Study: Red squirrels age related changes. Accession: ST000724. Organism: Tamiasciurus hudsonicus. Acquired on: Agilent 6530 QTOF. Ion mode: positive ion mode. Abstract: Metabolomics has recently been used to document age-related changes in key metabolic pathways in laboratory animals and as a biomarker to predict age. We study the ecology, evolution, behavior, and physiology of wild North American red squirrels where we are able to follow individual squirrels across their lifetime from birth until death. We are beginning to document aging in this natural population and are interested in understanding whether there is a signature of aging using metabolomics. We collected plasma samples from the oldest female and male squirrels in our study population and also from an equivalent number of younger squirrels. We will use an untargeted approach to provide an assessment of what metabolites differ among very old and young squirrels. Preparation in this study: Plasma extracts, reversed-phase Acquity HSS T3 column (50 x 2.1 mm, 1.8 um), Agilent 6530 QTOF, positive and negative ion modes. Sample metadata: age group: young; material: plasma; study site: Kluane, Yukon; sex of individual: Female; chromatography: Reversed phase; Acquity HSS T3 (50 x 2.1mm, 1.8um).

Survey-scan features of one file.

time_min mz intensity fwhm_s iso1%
22.25 301.639 3.7e3 4 -
22.25 142.989 3.5e3 5 -
22.25 438.295 3.4e3 4 -
22.25 141.959 1.3e4 6 -
22.25 595.382 1.1e4 4 43
22.25 382.293 8.6e3 3 -
22.25 305.247 7.1e3 5 -
22.25 475.307 6.2e3 6 -
22.25 116.986 5.4e3 5 -
22.25 403.221 4.7e3 2 -
22.25 101.965 4.2e3 5 -
22.25 167.013 4.0e3 6 -
22.25 590.426 3.9e3 3 -
22.25 386.398 3.9e3 3 -
22.25 182.982 3.3e3 5 -
22.25 461.319 3.0e3 3 -
22.25 158.998 2.9e3 6 -
22.26 639.409 1.1e4 3 38
22.26 140.995 9.1e3 6 -
22.26 504.312 8.7e3 4 34
22.26 329.246 5.6e3 3 -
22.26 468.350 5.6e3 3 -
22.26 503.330 4.3e3 2 -
22.26 485.325 3.6e3 3 -
22.26 490.325 3.6e3 3 -
22.26 634.447 3.4e3 4 -
22.26 428.772 3.4e3 2 -
22.26 344.314 3.3e3 2 -
22.26 635.452 3.3e3 3 -
22.26 202.113 3.3e3 3 -
22.26 140.961 3.2e3 5 -
22.26 169.109 3.1e3 3 -
22.27 263.237 1.1e4 3 24
22.27 683.433 8.6e3 3 42
22.27 313.272 8.2e3 3 -
22.27 449.777 4.7e3 2 -
22.27 340.284 4.1e3 2 -
22.27 678.473 3.1e3 3 -
22.27 450.285 2.8e3 2 -
22.28 416.773 1.6e4 3 -
22.28 275.634 6.8e3 3 30
22.28 298.146 6.4e3 3 -
22.28 727.460 6.1e3 3 46
22.28 592.335 5.8e3 3 -
22.28 526.801 4.7e3 2 -
22.28 586.306 3.6e3 3 -
22.28 775.477 3.6e3 2 -
22.28 296.147 3.3e3 2 -
22.28 767.497 2.8e3 5 -
22.29 276.634 1.6e4 3 30
22.29 765.986 1.6e4 2 44
22.29 297.148 1.2e4 3 -
22.29 770.965 8.8e3 4 106
22.29 523.799 6.1e3 3 -
22.29 770.464 4.6e3 4 -
22.29 598.266 3.5e3 6 -
22.29 275.133 3.0e3 2 -
22.30 478.329 9.0e3 4 26
22.31 996.658 3.4e3 4 -
22.33 611.308 4.5e3 3 56
22.33 184.073 3.9e3 5 -
22.33 567.286 3.6e3 3 -
22.34 775.986 9.9e3 3 78
22.34 975.641 9.5e3 3 54
22.34 971.608 6.8e3 3 68
22.34 528.825 6.6e3 3 -
22.34 655.333 5.0e3 3 -
22.34 494.295 4.1e3 5 66
22.34 784.976 4.0e3 3 84
22.34 963.675 3.4e3 3 -
22.34 783.968 2.5e3 3 -
22.35 476.277 7.1e3 4 -
22.35 528.818 6.9e3 4 -
22.35 417.753 6.4e3 3 61
22.35 468.347 6.1e3 3 31
22.35 537.308 6.0e3 3 56
22.35 796.972 5.2e3 4 86
22.35 800.987 4.4e3 3 79
22.35 699.363 4.3e3 3 -
22.35 778.990 3.8e3 4 87
22.35 301.217 3.5e3 4 -
22.35 998.634 2.6e3 3 -
22.35 787.985 1.3e4 3 85
22.35 277.633 6.9e3 5 34
22.35 549.808 6.3e3 4 48
22.35 268.648 6.1e3 9 -
22.35 790.992 5.2e3 3 91
22.35 439.190 3.2e3 4 -
22.35 743.390 3.1e3 2 -
22.35 503.301 3.0e3 3 -
22.35 255.213 3.0e3 4 -
22.35 482.322 2.6e3 3 -
22.35 275.138 2.5e3 4 -
22.35 821.973 2.5e3 3 102
22.35 787.425 2.5e3 3 -
22.36 549.327 1.1e4 3 -
22.36 813.493 5.1e3 3 -
22.36 580.298 4.8e3 6 -
22.36 815.998 3.2e3 3 -
22.37 301.641 1.0e4 4 32
22.37 526.297 9.9e3 4 38
22.37 565.329 8.2e3 4 62
22.37 300.641 5.1e3 3 30
22.37 648.390 4.6e3 4 -
22.37 302.641 4.6e3 4 -
22.37 595.376 4.5e3 5 -
22.37 574.315 3.4e3 3 55
22.37 293.657 3.3e3 3 -
22.37 456.289 2.8e3 2 -
22.37 630.310 2.6e3 3 -
22.38 534.353 1.5e4 3 -
22.38 341.265 8.7e3 4 -
22.38 307.195 8.1e3 4 20
22.38 329.175 7.5e3 5 -
22.38 556.335 6.8e3 4 -
22.38 577.322 4.9e3 3 -
22.38 586.311 4.7e3 4 49
22.38 299.259 4.4e3 4 -
22.38 368.426 4.2e3 5 38
22.38 101.965 3.7e3 4 -
22.38 433.298 3.6e3 3 -
22.38 576.295 3.6e3 4 -
22.38 462.300 3.4e3 3 -
22.38 536.347 2.9e3 4 -
22.38 447.310 2.7e3 3 -
22.38 584.310 2.5e3 3 -
22.39 304.655 1.6e4 2 32
22.39 385.293 1.5e4 3 23
22.39 145.955 1.3e4 4 -
22.39 141.960 1.1e4 4 -
22.39 99.969 1.1e4 4 -
22.39 140.995 8.4e3 5 -
22.39 269.239 4.6e3 3 -
22.39 313.642 4.6e3 2 -
22.39 309.239 4.5e3 2 -
22.39 116.986 4.4e3 4 -
22.39 142.990 3.7e3 4 -
22.39 305.244 3.5e3 3 -
22.39 335.256 3.0e3 3 -
22.39 487.343 3.0e3 4 -
22.39 182.982 2.9e3 4 -
22.39 357.241 2.8e3 2 -
22.39 369.352 2.7e3 4 -
22.39 283.263 2.6e3 4 -
22.39 167.013 2.6e3 4 -
22.40 429.319 1.4e4 3 24
22.40 280.264 9.4e3 3 -
22.40 553.327 7.4e3 5 55
22.40 104.107 6.2e3 5 -
22.40 537.312 5.2e3 3 -
22.40 329.245 5.1e3 2 -
22.40 562.326 4.8e3 5 -
22.40 566.326 4.1e3 4 -
22.40 168.983 3.3e3 4 -
22.40 552.319 8.9e3 7 56
22.40 789.497 5.1e3 2 -
22.40 561.313 4.7e3 2 48
22.40 289.253 3.6e3 3 -
22.40 798.991 2.8e3 2 -
22.40 535.824 2.6e3 3 -
22.40 562.818 2.5e3 3 102
22.40 539.309 2.5e3 6 -
22.41 805.008 1.6e4 5 82
22.41 549.317 1.3e4 3 52
22.41 473.346 8.0e3 3 28
22.41 560.315 5.5e3 3 -
22.41 625.455 4.5e3 5 -
22.41 813.993 3.2e3 6 100
22.41 291.639 2.8e3 8 -
22.41 533.835 2.7e3 6 -
22.42 548.812 5.6e3 6 -
22.43 809.985 6.8e3 5 77
22.43 517.372 6.4e3 5 -
22.43 809.486 3.4e3 4 -
22.44 551.813 1.1e4 3 -
22.44 504.340 6.2e3 2 37
22.44 561.389 5.9e3 3 -
22.44 553.318 2.8e3 6 -
22.45 547.350 8.7e3 5 -
22.45 354.410 1.7e4 3 28
22.45 529.299 8.0e3 2 62
22.45 780.978 7.6e3 3 98
22.45 959.608 4.8e3 3 57
22.45 605.425 4.7e3 5 -
22.45 649.445 3.8e3 3 43
22.46 290.641 1.3e4 6 34
22.46 520.806 9.1e3 4 -
22.46 970.670 6.3e3 3 57
22.46 427.341 3.0e3 3 -
22.47 288.641 1.1e4 7 37
22.47 536.366 7.3e3 2 -
22.47 606.310 7.1e3 4 49
22.47 528.328 6.8e3 5 -
22.47 521.333 5.3e3 3 -
22.47 620.395 4.3e3 5 -
22.47 624.281 3.1e3 7 -
22.47 240.100 2.6e3 10 -
22.47 494.348 2.6e3 4 -
22.48 617.278 5.8e3 5 -
22.48 267.646 5.0e3 4 -
22.48 449.323 4.4e3 4 34
22.48 622.405 2.8e3 3 -
22.49 602.298 6.5e3 3 45
22.49 612.323 5.8e3 3 -
22.49 674.423 4.2e3 4 57
22.49 558.350 3.7e3 2 -
22.49 413.269 2.9e3 5 -
22.49 789.488 2.6e3 7 -
22.49 159.000 2.6e3 12 -
22.49 277.214 2.5e3 2 -
22.50 308.194 1.1e4 3 -
22.50 329.246 8.4e3 3 26
22.50 267.164 8.1e3 4 -
22.50 326.164 7.1e3 2 -
22.50 566.329 4.9e3 3 -
22.50 321.242 3.9e3 2 -
22.50 311.251 3.7e3 3 -
22.50 394.758 3.5e3 2 -
22.50 351.251 3.5e3 2 -
22.50 575.390 3.3e3 4 -
22.50 328.158 3.3e3 3 -
22.50 324.162 3.1e3 3 -
22.50 461.319 3.1e3 2 -
22.50 728.446 2.8e3 4 43
22.50 313.170 2.6e3 3 -
22.50 307.227 8.6e3 3 -
22.50 104.107 6.8e3 9 -
22.50 305.661 5.5e3 4 -
22.50 543.324 5.2e3 7 37
22.50 585.376 2.9e3 3 -
22.50 795.997 2.6e3 5 115
22.51 438.299 1.4e4 3 -
22.51 600.326 5.7e3 5 -
22.51 590.301 5.1e3 5 49
22.51 401.266 5.1e3 5 -
22.51 388.760 4.6e3 3 -
22.51 460.283 3.7e3 4 -
22.51 798.995 3.3e3 6 81
22.51 457.792 3.0e3 3 -
22.51 636.390 2.6e3 4 -
22.52 283.642 1.6e4 4 28
22.52 538.317 1.5e4 3 59
22.52 304.156 1.3e4 5 31
22.52 451.793 1.1e4 3 -
22.52 197.120 8.8e3 3 -
22.52 784.000 8.2e3 2 91
22.52 337.263 7.6e3 6 -
22.52 263.237 6.9e3 3 -
22.52 282.643 6.8e3 3 39
22.52 536.356 6.4e3 2 -
22.52 792.999 6.3e3 2 81
22.52 790.000 5.7e3 3 93
22.52 540.320 5.6e3 3 63
22.52 305.154 5.5e3 4 -
22.52 787.007 5.0e3 3 99
22.52 539.815 4.9e3 3 -
22.52 460.781 4.0e3 3 -
22.52 513.466 2.7e3 3 -
22.52 536.818 2.6e3 4 -
22.52 592.311 2.6e3 3 -
22.52 537.816 2.5e3 2 -
22.53 284.641 7.3e3 3 -
22.53 372.312 7.2e3 4 -
22.53 365.266 5.5e3 4 -
22.53 605.278 5.5e3 2 -
22.53 411.210 2.9e3 2 -
22.53 492.340 2.9e3 6 -
22.53 508.317 2.6e3 3 -
22.54 256.264 1.4e4 3 -
22.54 490.293 7.2e3 3 -
22.54 417.300 4.4e3 5 -
22.55 391.329 1.6e4 3 -
22.55 145.955 1.5e4 14 -
22.55 369.350 1.1e4 5 29
22.55 557.325 5.5e3 3 -
22.55 98.962 3.0e3 13 -
22.55 470.800 2.9e3 4 -
22.56 415.283 1.2e4 4 30
22.56 260.657 1.0e4 3 -
22.56 393.301 5.5e3 3 30
22.56 303.230 4.5e3 2 -
22.56 632.327 3.7e3 2 -
22.56 690.431 3.2e3 4 59
22.56 566.321 2.9e3 4 -
22.56 186.981 1.3e4 14 12
22.56 302.650 1.2e4 3 39
22.56 440.312 1.2e4 3 -
22.56 141.960 9.9e3 13 -
22.56 567.342 9.6e3 3 59
22.56 303.649 5.4e3 3 -
22.56 628.316 5.1e3 3 42
22.56 301.649 5.0e3 3 -
22.56 573.364 4.5e3 3 -
22.56 443.327 4.1e3 5 -
22.56 413.766 3.7e3 3 59
22.56 461.323 3.7e3 3 -
22.56 333.243 3.4e3 6 -
22.56 487.356 3.4e3 4 -
22.56 126.987 3.3e3 13 -
22.56 576.832 3.1e3 2 -
22.56 182.979 3.1e3 13 -
22.56 581.346 2.7e3 8 -
22.56 143.029 2.5e3 5 -
22.57 473.325 1.2e4 4 35
22.57 351.255 1.2e4 3 -
22.57 432.774 7.3e3 3 -
22.57 671.572 6.4e3 4 -
22.57 433.287 5.8e3 6 -
22.57 349.269 4.9e3 3 -
22.57 880.743 4.6e3 3 -
22.57 167.013 4.0e3 13 -
22.57 283.263 4.0e3 7 -
22.57 174.957 3.7e3 12 -
22.57 688.414 3.6e3 4 52
22.57 399.769 3.1e3 2 -
22.57 870.550 3.0e3 2 -
22.57 419.764 2.6e3 2 -
22.58 261.221 1.1e4 3 -
22.58 305.244 9.5e3 4 -
22.58 159.093 7.8e3 3 -
22.58 333.151 7.0e3 3 -
22.58 301.212 6.5e3 2 -
22.58 646.406 3.1e3 6 -
22.58 243.208 2.7e3 2 -
22.58 328.150 2.6e3 2 -
22.59 555.344 8.3e3 3 61
22.59 564.331 4.8e3 3 43
22.59 846.551 4.1e3 2 -
22.59 858.517 4.0e3 3 60
22.59 938.639 3.6e3 2 -
22.59 465.319 3.4e3 5 -
22.59 996.678 3.0e3 2 -
22.59 840.537 2.8e3 4 -
22.59 668.398 2.7e3 4 -
22.59 565.333 2.5e3 6 -
22.60 817.522 3.3e3 3 -
22.60 486.299 3.2e3 3 -
22.60 820.028 3.1e3 2 -
22.60 962.641 2.9e3 4 -
22.60 964.648 2.8e3 5 -
22.61 551.332 8.0e3 3 54
22.61 291.648 7.9e3 3 35
22.61 240.101 7.7e3 3 -
22.61 814.013 7.7e3 3 86
22.61 608.326 7.4e3 4 43
22.61 289.649 7.3e3 4 36
22.61 312.162 6.4e3 3 38
22.61 291.152 6.1e3 3 -
22.61 626.301 4.7e3 3 -
22.61 310.163 3.9e3 3 -
22.61 522.829 3.4e3 5 -
22.61 550.829 3.1e3 3 -
22.61 807.023 3.1e3 2 -
22.61 549.835 2.6e3 4 -
22.61 812.505 2.5e3 5 125
22.61 311.163 1.4e4 2 33
22.61 464.317 1.1e4 4 -
22.61 184.074 4.5e3 4 -
22.61 784.002 3.1e3 2 -
22.61 289.153 3.0e3 3 -
22.62 504.312 1.6e4 3 -
22.62 998.700 1.4e4 4 -
22.62 408.776 1.1e4 2 -
22.62 650.439 9.8e3 4 41
22.62 399.308 6.6e3 4 -
22.62 494.357 6.6e3 4 -
22.62 834.510 4.2e3 4 50
22.62 260.641 4.0e3 3 -
22.62 816.526 2.7e3 3 -
22.62 528.350 2.5e3 3 -
22.63 352.178 1.3e4 4 -
22.63 704.446 1.2e4 4 50
22.63 650.435 1.1e4 4 35
22.63 293.180 1.1e4 3 -
22.63 604.313 7.2e3 6 45
22.63 614.342 6.7e3 6 -
22.63 354.176 5.4e3 4 31
22.63 516.342 4.3e3 3 -
22.63 334.205 3.8e3 3 -
22.63 610.577 3.8e3 3 -
22.63 544.842 3.7e3 3 -
22.63 678.440 3.5e3 5 65
22.63 313.152 3.2e3 3 -
22.63 978.665 3.1e3 3 62
22.63 255.230 2.7e3 4 -
22.64 535.346 1.1e4 4 54
22.64 415.318 8.5e3 2 -
22.64 672.420 5.6e3 4 57
22.64 684.421 5.4e3 3 -
22.64 700.419 3.8e3 2 56
22.64 435.337 3.5e3 5 -
22.64 173.962 3.1e3 10 -
22.64 682.414 3.1e3 3 -
22.64 433.772 2.9e3 5 -
22.64 707.477 2.8e3 7 -
22.64 870.545 2.5e3 3 69
22.64 603.301 2.5e3 3 -
22.64 185.988 2.5e3 14 -
22.65 273.666 1.7e4 3 -
22.65 879.740 1.5e4 3 60
